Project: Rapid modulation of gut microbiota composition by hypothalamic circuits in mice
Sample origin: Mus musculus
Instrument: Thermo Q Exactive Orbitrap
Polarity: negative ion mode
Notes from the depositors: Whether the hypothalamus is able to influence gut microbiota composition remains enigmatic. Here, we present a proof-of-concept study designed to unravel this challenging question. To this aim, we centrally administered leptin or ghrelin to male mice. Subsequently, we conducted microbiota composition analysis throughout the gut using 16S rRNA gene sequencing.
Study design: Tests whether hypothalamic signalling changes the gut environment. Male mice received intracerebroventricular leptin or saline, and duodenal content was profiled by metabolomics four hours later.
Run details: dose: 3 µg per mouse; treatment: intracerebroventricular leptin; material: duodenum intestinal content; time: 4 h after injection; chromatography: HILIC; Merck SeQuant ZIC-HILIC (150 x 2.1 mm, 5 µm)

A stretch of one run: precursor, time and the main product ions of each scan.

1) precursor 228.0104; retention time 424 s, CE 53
STRONG (over 20%): 79.9577. MEDIUM (5 to 20%): 119.0515 121.0312 130.0438 131.0515 143.0515 145.0674 189.0571 228.0114. WEAK (up to 5%): 106.0436.

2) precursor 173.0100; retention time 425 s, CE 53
STRONG (over 20%): 71.0141 85.1030 112.9898 129.9400 143.0003.

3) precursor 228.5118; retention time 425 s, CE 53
STRONG (over 20%): 68.9958 79.9577 112.9868. MEDIUM (5 to 20%): 106.0440 119.0514 121.0313 130.0442 143.0519 182.9903. WEAK (up to 5%): 189.0573.

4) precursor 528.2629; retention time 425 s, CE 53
STRONG (over 20%): 79.9579 91.9920. MEDIUM (5 to 20%): 80.9657 106.9822 124.0090 347.8883. WEAK (up to 5%): 101.1311 242.1692 329.9406.

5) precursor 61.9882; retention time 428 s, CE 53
STRONG (over 20%): 61.9884.

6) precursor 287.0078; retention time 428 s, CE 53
STRONG (over 20%): 79.9578 94.9818. MEDIUM (5 to 20%): 91.9914. WEAK (up to 5%): 62.9463 65.8959 119.0148 253.7706.

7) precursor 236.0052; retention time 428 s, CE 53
STRONG (over 20%): 61.9884. WEAK (up to 5%): 58.4466 60.4496 70.8232 100.7592 141.3537.

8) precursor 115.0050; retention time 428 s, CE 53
STRONG (over 20%): 54.9226 55.6577 61.2950 71.0139 76.4625 91.9899 93.4783.

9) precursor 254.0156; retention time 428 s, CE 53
STRONG (over 20%): 61.9884. WEAK (up to 5%): 62.9854 87.8801 91.9896 91.9947 212.9655.

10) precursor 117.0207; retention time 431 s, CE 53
STRONG (over 20%): 73.0297 117.0207. MEDIUM (5 to 20%): 99.0096. WEAK (up to 5%): 91.9897.

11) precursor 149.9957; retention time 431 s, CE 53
STRONG (over 20%): 51.6337 66.2810 78.6789 86.3255 86.7101 91.9933 97.2926 120.3729 138.4637 149.9955.

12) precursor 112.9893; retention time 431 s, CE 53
STRONG (over 20%): 68.9958. WEAK (up to 5%): 91.9892 91.9944 112.9873.

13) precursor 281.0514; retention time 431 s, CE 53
STRONG (over 20%): 73.8799 78.9939 89.0251 89.9079 91.9893 91.9940 112.9897 115.8595 148.9365.

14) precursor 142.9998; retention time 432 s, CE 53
STRONG (over 20%): 77.3680 91.9921.

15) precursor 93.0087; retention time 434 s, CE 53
STRONG (over 20%): 64.0066 65.0148 65.9986 93.0102.

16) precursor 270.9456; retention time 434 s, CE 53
STRONG (over 20%): 78.9193.

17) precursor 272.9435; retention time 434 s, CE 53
STRONG (over 20%): 80.9173. WEAK (up to 5%): 78.9193 91.9890.

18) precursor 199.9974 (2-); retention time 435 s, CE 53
STRONG (over 20%): 79.9577 119.0515 121.0310. MEDIUM (5 to 20%): 66.9159 86.5154 91.9902 139.1212 199.9982 230.5998 291.0942.

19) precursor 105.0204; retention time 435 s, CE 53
STRONG (over 20%): 59.0138 59.0707 72.9932 105.0207.

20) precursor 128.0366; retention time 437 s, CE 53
STRONG (over 20%): 91.9892 128.0367. MEDIUM (5 to 20%): 53.6820 56.7634 71.3212 71.4876 77.2436 87.7342 98.4725 119.1407.

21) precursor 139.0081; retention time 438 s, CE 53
STRONG (over 20%): 80.9657. WEAK (up to 5%): 79.9577.

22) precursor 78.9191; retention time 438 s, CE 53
STRONG (over 20%): 78.9193.

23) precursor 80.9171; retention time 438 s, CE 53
STRONG (over 20%): 80.9173. MEDIUM (5 to 20%): 80.9656.

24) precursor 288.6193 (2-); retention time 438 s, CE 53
STRONG (over 20%): 79.9577 96.9611. MEDIUM (5 to 20%): 80.9656 106.9821 288.6198 480.2811. WEAK (up to 5%): 111.4665 124.0087 308.9394 460.2594.

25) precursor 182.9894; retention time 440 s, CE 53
STRONG (over 20%): 68.9959 112.9871.

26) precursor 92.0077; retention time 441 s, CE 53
STRONG (over 20%): 53.6560 54.1489 81.2931.

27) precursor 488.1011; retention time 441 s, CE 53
STRONG (over 20%): 80.9657. MEDIUM (5 to 20%): 348.0878. WEAK (up to 5%): 58.0299 74.0251 91.9892 99.0575 128.0370 143.0476 463.7959 486.0665.

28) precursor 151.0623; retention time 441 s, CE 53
STRONG (over 20%): 59.0138 64.9454 71.0142 91.9930 151.0628.

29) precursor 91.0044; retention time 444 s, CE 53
STRONG (over 20%): 50.1216 63.4989.

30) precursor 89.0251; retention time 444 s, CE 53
STRONG (over 20%): 89.0251. WEAK (up to 5%): 51.8142 71.0139 87.0091.

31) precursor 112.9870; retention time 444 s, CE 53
STRONG (over 20%): 68.9959. WEAK (up to 5%): 91.9937 112.9874.

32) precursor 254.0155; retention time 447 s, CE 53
STRONG (over 20%): 61.9884. WEAK (up to 5%): 91.9930.

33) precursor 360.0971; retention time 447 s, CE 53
STRONG (over 20%): 80.9657. WEAK (up to 5%): 91.9884 91.9946 129.1618 139.0087 238.7882 252.1079.

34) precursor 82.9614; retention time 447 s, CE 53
STRONG (over 20%): 82.9616. WEAK (up to 5%): 50.3075 50.5154 57.4186 61.7064 62.1409 65.1892.

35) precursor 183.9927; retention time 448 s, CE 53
STRONG (over 20%): 68.9958 69.9992 91.9919 113.9903. MEDIUM (5 to 20%): 112.9871.

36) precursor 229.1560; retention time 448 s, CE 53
STRONG (over 20%): 68.9958 112.9871. MEDIUM (5 to 20%): 182.9897. WEAK (up to 5%): 229.1556.

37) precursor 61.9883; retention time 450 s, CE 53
STRONG (over 20%): 61.9884.

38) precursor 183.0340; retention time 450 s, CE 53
STRONG (over 20%): 68.9959 112.9871. MEDIUM (5 to 20%): 80.9657.

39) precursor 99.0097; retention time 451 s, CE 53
STRONG (over 20%): 71.0141 86.6937 91.9914. MEDIUM (5 to 20%): 51.3841 55.8689 57.2779.

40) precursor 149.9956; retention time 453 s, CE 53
STRONG (over 20%): 87.4115 90.5503 91.9910 149.9957. MEDIUM (5 to 20%): 55.8770 62.3978 62.8724 64.1505.

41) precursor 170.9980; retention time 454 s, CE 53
STRONG (over 20%): 96.9611 170.9982. MEDIUM (5 to 20%): 59.0138 79.9578. WEAK (up to 5%): 91.9898.

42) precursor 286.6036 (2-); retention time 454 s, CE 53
STRONG (over 20%): 79.9577 96.9611. MEDIUM (5 to 20%): 50.8656 64.1371 66.3265 134.9558 279.6152 365.1752 476.2503.

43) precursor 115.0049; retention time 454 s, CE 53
STRONG (over 20%): 50.6375 58.8199 60.7992 67.1980 80.1969 82.6575 91.9929 96.1235.

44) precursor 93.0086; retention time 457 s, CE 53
STRONG (over 20%): 64.0066 65.0147 65.9984 83.0583 93.0104.

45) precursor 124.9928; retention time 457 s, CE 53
STRONG (over 20%): 79.9577 124.9927. MEDIUM (5 to 20%): 94.9817 106.9820.

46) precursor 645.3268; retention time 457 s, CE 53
STRONG (over 20%): 78.9595. MEDIUM (5 to 20%): 645.3308. WEAK (up to 5%): 62.9643 91.9933 96.9706 152.9970 171.0075 482.7360.

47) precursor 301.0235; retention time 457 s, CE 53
STRONG (over 20%): 79.9578 124.9930. MEDIUM (5 to 20%): 91.9886 94.9818. WEAK (up to 5%): 87.8846 91.9948 102.8517 106.9822 168.8654.

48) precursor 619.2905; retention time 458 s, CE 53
STRONG (over 20%): 78.9595 91.9922 619.2964. MEDIUM (5 to 20%): 152.9977. WEAK (up to 5%): 86.0645 193.9983.

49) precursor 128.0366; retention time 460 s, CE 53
STRONG (over 20%): 91.9913 128.0365. MEDIUM (5 to 20%): 57.9757 72.0959 86.0628.

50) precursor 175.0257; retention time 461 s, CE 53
STRONG (over 20%): 87.0096 88.0130 91.9888 91.9939 101.0148 165.0284.

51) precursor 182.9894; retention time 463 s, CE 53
STRONG (over 20%): 68.9959 112.9871.

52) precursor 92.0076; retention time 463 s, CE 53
STRONG (over 20%): 53.8823 56.5753 85.4293.

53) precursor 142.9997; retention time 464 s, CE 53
STRONG (over 20%): 72.6356 91.9928 96.3767 105.8734 143.0005. MEDIUM (5 to 20%): 51.8463.

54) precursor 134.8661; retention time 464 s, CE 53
STRONG (over 20%): 91.9939 92.0263 134.8668. MEDIUM (5 to 20%): 65.0145 76.0463 91.9879.

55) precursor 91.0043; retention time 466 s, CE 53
STRONG (over 20%): 57.3270 59.5339 59.5799 70.4206 72.7012.

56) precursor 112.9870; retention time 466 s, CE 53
STRONG (over 20%): 68.9958. WEAK (up to 5%): 91.9899 112.9877.

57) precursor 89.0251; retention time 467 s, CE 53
STRONG (over 20%): 89.0251. WEAK (up to 5%): 50.6989 51.3285 51.9063 56.8292 57.0288 58.2522 62.1377 72.3843.

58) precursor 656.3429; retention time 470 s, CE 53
STRONG (over 20%): 59.0138 78.9596 87.0095 91.9900. MEDIUM (5 to 20%): 71.0606 115.0051 128.0296 284.2679 591.8685.

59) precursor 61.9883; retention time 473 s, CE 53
STRONG (over 20%): 61.9884.

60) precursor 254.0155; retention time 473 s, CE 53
STRONG (over 20%): 61.9883. MEDIUM (5 to 20%): 91.9928. WEAK (up to 5%): 52.9797 90.8884 130.1061 136.1561 195.0915.

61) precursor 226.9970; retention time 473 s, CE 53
STRONG (over 20%): 59.0137 71.0139 91.9887 112.1543 112.9896 180.0084.

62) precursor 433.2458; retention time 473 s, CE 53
STRONG (over 20%): 73.0409 91.9911 116.0731 433.2480. MEDIUM (5 to 20%): 161.8652 211.1462.

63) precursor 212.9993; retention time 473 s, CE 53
STRONG (over 20%): 59.0138 79.9579 80.9659 87.0095 115.0053 175.0261. MEDIUM (5 to 20%): 59.9457 84.9254 91.9930.

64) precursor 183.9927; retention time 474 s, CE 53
STRONG (over 20%): 68.9959 69.9992 113.9902. MEDIUM (5 to 20%): 66.9072 112.9872.

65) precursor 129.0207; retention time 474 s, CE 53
STRONG (over 20%): 59.9014 70.0996 73.1028 73.9407 78.1066 84.9438 91.9897 91.9952.

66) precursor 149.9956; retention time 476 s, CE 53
STRONG (over 20%): 80.9654 91.9920 106.0059 149.9959.

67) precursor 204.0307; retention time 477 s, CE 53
STRONG (over 20%): 116.0521 131.0391 159.0342 160.0417. MEDIUM (5 to 20%): 54.0537 90.0356 91.0196 132.0464 182.8335 204.0311.

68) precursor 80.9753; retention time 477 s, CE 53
STRONG (over 20%): 50.7715 57.6719 58.0964 68.9681 69.4931.

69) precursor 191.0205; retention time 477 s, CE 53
STRONG (over 20%): 67.0191 71.0140 89.0251 102.9497.

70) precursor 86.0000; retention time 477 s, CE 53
STRONG (over 20%): 86.0002. MEDIUM (5 to 20%): 52.1861 56.3226 64.9701 71.4981.

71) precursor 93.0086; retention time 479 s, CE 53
STRONG (over 20%): 51.0002 65.0147 86.9429 93.0103.

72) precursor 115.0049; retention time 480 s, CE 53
STRONG (over 20%): 71.0142 73.0225 87.0095 91.9907.

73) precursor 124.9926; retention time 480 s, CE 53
STRONG (over 20%): 80.9657. WEAK (up to 5%): 79.9578 91.9886 91.9938 96.9611 124.9926.

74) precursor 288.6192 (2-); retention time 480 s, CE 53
STRONG (over 20%): 79.9577 96.9611. MEDIUM (5 to 20%): 80.9655 106.9821 288.6197 480.2781 481.2848. WEAK (up to 5%): 91.9886 95.9532 124.0088.

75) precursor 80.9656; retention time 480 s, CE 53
STRONG (over 20%): 80.9657. WEAK (up to 5%): 51.7808 59.0951 63.8200.

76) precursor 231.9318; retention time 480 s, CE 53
STRONG (over 20%): 91.9899 99.9268 137.8470 147.1153 167.0389.

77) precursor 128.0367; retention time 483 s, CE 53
STRONG (over 20%): 91.9882 91.9936 128.0369. MEDIUM (5 to 20%): 51.9313 60.0901 86.9533 125.9981.

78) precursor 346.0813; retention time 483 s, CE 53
STRONG (over 20%): 80.9657 91.9917. MEDIUM (5 to 20%): 62.4629 63.3815 145.7245 254.0514.

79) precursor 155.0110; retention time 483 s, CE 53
STRONG (over 20%): 62.9157 91.9878 91.9932 111.0214 152.0405.

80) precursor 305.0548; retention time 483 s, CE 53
STRONG (over 20%): 78.3246 80.9657 86.7064 90.4569 241.3493 272.9254. MEDIUM (5 to 20%): 50.9014 91.7374.

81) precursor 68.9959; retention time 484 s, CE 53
STRONG (over 20%): 52.2335.

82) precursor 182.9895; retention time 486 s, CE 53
STRONG (over 20%): 68.9958 112.9871.

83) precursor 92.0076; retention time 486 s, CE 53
STRONG (over 20%): 61.9150.

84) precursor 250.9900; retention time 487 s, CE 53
STRONG (over 20%): 80.9656 91.9925. WEAK (up to 5%): 85.9835 139.0341 152.9177 225.2602.

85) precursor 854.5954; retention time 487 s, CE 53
STRONG (over 20%): 78.9593 91.9926 794.5756 854.5977. MEDIUM (5 to 20%): 64.0374 106.8815 126.1619 283.2650 319.7322 714.8555.

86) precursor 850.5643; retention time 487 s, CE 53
STRONG (over 20%): 78.9595 91.9936 790.5555 850.5640. MEDIUM (5 to 20%): 322.3734.

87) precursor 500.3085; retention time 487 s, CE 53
STRONG (over 20%): 91.9893 91.9955 500.3088. MEDIUM (5 to 20%): 103.8938 114.1107 336.8089.

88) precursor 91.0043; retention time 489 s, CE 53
STRONG (over 20%): 65.0409 67.3456 76.8317 84.7702 87.8255.

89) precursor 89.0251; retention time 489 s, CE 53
STRONG (over 20%): 89.0251. WEAK (up to 5%): 54.6223 58.2658 71.0138 73.2905.

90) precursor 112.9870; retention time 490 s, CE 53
STRONG (over 20%): 68.9958. WEAK (up to 5%): 56.9349 58.9095 91.9917 107.0827.

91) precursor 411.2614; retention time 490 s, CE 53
STRONG (over 20%): 91.9885 91.9947 179.1813 227.1411 238.9417 411.2617. MEDIUM (5 to 20%): 63.0000 79.8828.

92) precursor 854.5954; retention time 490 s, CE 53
STRONG (over 20%): 78.9595. MEDIUM (5 to 20%): 98.0368 116.0124 330.0117 547.0134 609.1796 795.5706.

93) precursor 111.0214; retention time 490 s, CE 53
STRONG (over 20%): 52.8060 60.5016 63.8673 66.4583 79.4789 91.9925 94.9702 98.3867.

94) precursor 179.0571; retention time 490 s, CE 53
STRONG (over 20%): 59.0139 62.9632 64.6443 107.4950.

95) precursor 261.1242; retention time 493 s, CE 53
STRONG (over 20%): 91.9873 91.9935 261.1251. MEDIUM (5 to 20%): 113.0740.

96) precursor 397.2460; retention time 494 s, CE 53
STRONG (over 20%): 73.0412 91.9892 91.9944 97.0462 141.8732 183.1514 215.7916 337.2262 352.0063 397.2465.

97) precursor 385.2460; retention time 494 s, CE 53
STRONG (over 20%): 53.9446 63.9445 91.9921 250.8134 385.2474.

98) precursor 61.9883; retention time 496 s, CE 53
STRONG (over 20%): 61.9883.

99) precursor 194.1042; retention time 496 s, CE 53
STRONG (over 20%): 91.9907. MEDIUM (5 to 20%): 53.7261 53.9826 86.6880.

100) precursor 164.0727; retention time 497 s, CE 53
STRONG (over 20%): 72.0093 91.9887 147.0462 164.0732. MEDIUM (5 to 20%): 91.9937.
